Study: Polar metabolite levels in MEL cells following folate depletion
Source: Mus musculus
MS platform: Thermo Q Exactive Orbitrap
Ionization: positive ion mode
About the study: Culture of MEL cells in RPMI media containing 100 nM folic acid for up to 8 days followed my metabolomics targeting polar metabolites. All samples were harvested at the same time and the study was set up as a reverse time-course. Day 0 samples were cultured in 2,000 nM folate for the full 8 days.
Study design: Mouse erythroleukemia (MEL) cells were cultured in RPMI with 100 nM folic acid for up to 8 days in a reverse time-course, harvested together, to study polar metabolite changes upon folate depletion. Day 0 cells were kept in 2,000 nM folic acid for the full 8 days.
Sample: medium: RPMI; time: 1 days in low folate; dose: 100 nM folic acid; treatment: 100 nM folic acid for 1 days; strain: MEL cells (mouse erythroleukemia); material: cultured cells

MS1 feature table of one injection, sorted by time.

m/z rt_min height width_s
450.005 10.15 3.4e5 13
271.103 10.15 2.8e5 14
284.053 10.15 2.1e5 14
760.583 10.15 1.9e5 27
214.986 10.15 1.8e5 16
746.554 10.15 1.8e5 7
277.199 10.15 1.5e5 6
139.050 10.15 1.5e5 258
468.016 10.15 1.4e5 15
626.037 10.15 1.4e5 9
256.094 10.15 1.2e5 21
460.269 10.15 8.9e4 30
140.126 10.15 7.9e4 57
272.138 10.15 7.5e4 7
410.141 10.15 6.9e4 7
506.014 10.15 6.8e4 9
352.321 10.15 6.5e4 7
343.124 10.15 6.4e4 7
348.023 10.15 6.4e4 9
304.175 10.15 6.2e4 7
263.088 10.15 5.5e4 7
328.125 10.15 5.4e4 9
498.125 10.15 5.4e4 7
249.063 10.18 3.5e5 14
158.154 10.18 1.8e5 534
184.094 10.18 1.3e5 9
544.118 10.18 1.1e5 9
127.061 10.18 1.1e5 11
303.130 10.18 1.1e5 15
677.131 10.18 9.6e4 9
291.130 10.18 8.0e4 14
345.140 10.18 7.9e4 14
462.111 10.18 7.1e4 11
492.034 10.18 6.4e4 14
377.026 10.18 5.7e4 14
361.051 10.20 6.2e5 14
276.166 10.20 6.0e4 9
250.092 10.22 4.9e5 10
184.140 10.22 3.0e5 9
302.063 10.22 2.5e5 16
273.253 10.22 2.5e5 380
310.112 10.22 2.3e5 11
258.037 10.22 1.8e5 11
337.040 10.22 1.7e5 13
255.046 10.22 1.4e5 13
523.139 10.22 1.1e5 11
300.201 10.22 8.6e4 62
371.326 10.22 8.1e4 7
217.191 10.22 8.1e4 60
259.238 10.22 7.6e4 7
409.183 10.22 7.4e4 30
172.072 10.22 7.4e4 14
322.043 10.22 6.6e4 9
452.003 10.22 6.6e4 11
443.043 10.22 6.5e4 7
312.059 10.22 5.9e4 14
340.054 10.22 5.7e4 9
400.243 10.22 5.6e4 7
417.048 10.22 5.4e4 11
479.130 10.26 4.5e5 10
428.179 10.26 2.2e5 13
273.119 10.26 1.5e5 7
84.056 10.26 1.4e5 9
181.083 10.26 1.3e5 16
252.144 10.26 8.0e4 18
332.085 10.26 6.5e4 7
262.143 10.26 6.4e4 6
248.032 10.26 6.2e4 16
358.980 10.26 5.8e4 34
138.055 10.30 6.8e5 16
625.115 10.30 5.6e5 16
422.036 10.30 5.0e5 14
405.009 10.30 4.5e5 14
318.046 10.30 2.7e5 10
374.041 10.30 2.1e5 11
168.065 10.30 1.8e5 16
755.141 10.30 1.6e5 14
327.008 10.30 1.2e5 249
112.051 10.30 1.2e5 18
653.146 10.30 1.0e5 9
361.135 10.30 8.7e4 34
950.617 10.30 8.6e4 11
126.055 10.30 8.4e4 18
791.153 10.30 7.4e4 11
296.046 10.32 9.4e4 11
282.118 10.32 6.4e4 14
166.071 10.34 5.2e5 21
205.082 10.34 2.7e5 30
144.066 10.34 2.5e5 23
214.180 10.34 1.9e5 215
274.092 10.34 1.6e5 13
292.103 10.34 1.4e5 14
229.199 10.34 1.1e5 221
646.040 10.34 1.0e5 16
572.067 10.34 1.0e5 14
746.605 10.34 6.8e4 16
297.060 10.34 6.4e4 18
306.130 10.34 5.3e4 11
188.032 10.38 1.3e5 14
330.263 10.38 7.7e4 176
172.097 10.38 6.5e4 21
120.102 10.38 6.2e4 18
171.005 10.41 4.9e5 11
190.107 10.41 3.8e5 207
409.138 10.41 3.1e5 25
194.118 10.41 3.0e5 481
282.035 10.41 2.3e5 11
868.137 10.41 1.8e5 14
652.052 10.41 1.7e5 18
258.662 10.41 1.6e5 25
192.987 10.41 1.4e5 9
428.275 10.41 1.0e5 164
242.042 10.41 1.0e5 11
786.599 10.41 9.4e4 11
568.185 10.41 9.1e4 14
173.021 10.41 8.5e4 11
732.552 10.41 7.5e4 16
116.053 10.41 6.7e4 21
200.128 10.41 6.4e4 18
83.060 10.41 5.5e4 41
663.453 10.41 5.4e4 46
709.514 10.41 5.3e4 11
237.108 10.45 4.2e5 57
191.066 10.45 2.7e5 21
214.969 10.45 6.9e4 11
813.964 10.45 6.2e4 14
407.096 10.45 5.8e4 14
276.119 10.49 4.4e5 16
262.103 10.49 3.2e5 25
235.092 10.49 1.4e5 32
325.043 10.49 1.3e5 22
365.113 10.49 1.2e5 13
298.078 10.49 6.0e4 14
74.060 10.49 5.7e4 14
492.008 10.53 2.8e5 13
204.134 10.53 1.5e5 16
297.084 10.53 1.5e5 12
513.977 10.53 1.3e5 14
346.047 10.53 1.1e5 17
493.108 10.53 8.6e4 8
262.151 10.53 7.8e4 13
275.171 10.53 7.4e4 12
331.076 10.53 7.1e4 14
303.177 10.53 6.9e4 9
143.040 10.53 6.4e4 39
263.013 10.55 1.8e5 12
475.214 10.55 7.6e4 14
278.987 10.55 7.6e4 12
137.046 10.57 2.5e5 16
245.038 10.57 1.2e5 14
730.236 10.57 8.3e4 14
347.167 10.57 8.2e4 10
248.042 10.57 8.0e4 12
259.164 10.57 7.4e4 8
158.117 10.57 6.1e4 42
409.112 10.61 6.5e5 17
232.140 10.61 3.3e5 14
187.071 10.61 2.1e5 16
271.027 10.61 1.8e5 10
371.036 10.61 1.7e5 13
210.061 10.61 1.6e5 48
350.058 10.61 1.5e5 12
245.233 10.61 1.3e5 21
255.008 10.61 1.2e5 16
332.076 10.61 9.0e4 16
129.139 10.61 7.8e4 16
236.998 10.61 7.7e4 14
289.162 10.61 7.4e4 13
214.082 10.61 7.3e4 16
156.987 10.61 7.1e4 14
235.056 10.61 6.7e4 18
287.001 10.61 6.5e4 10
203.183 10.61 6.2e4 30
188.092 10.61 5.7e4 30
214.032 10.61 5.4e4 14
293.084 10.61 5.2e4 9
261.155 10.62 1.0e5 10
288.119 10.62 9.9e4 18
208.044 10.64 2.8e5 12
224.018 10.64 1.3e5 12
253.008 10.64 9.7e4 16
142.026 10.64 7.9e4 14
232.043 10.64 7.0e4 18
356.243 10.64 6.9e4 35
125.038 10.64 6.6e4 32
761.583 10.64 5.6e4 9
149.013 10.64 5.5e4 25
471.025 10.64 5.3e4 12
338.076 10.68 5.1e5 13
186.062 10.68 3.8e5 16
617.947 10.68 2.0e5 12
436.342 10.68 1.7e5 520
431.384 10.68 1.7e5 144
618.199 10.68 1.6e5 12
141.041 10.68 1.3e5 16
595.203 10.68 1.2e5 21
410.115 10.68 8.7e4 17
213.016 10.68 8.4e4 14
461.199 10.68 8.3e4 10
248.053 10.68 7.9e4 12
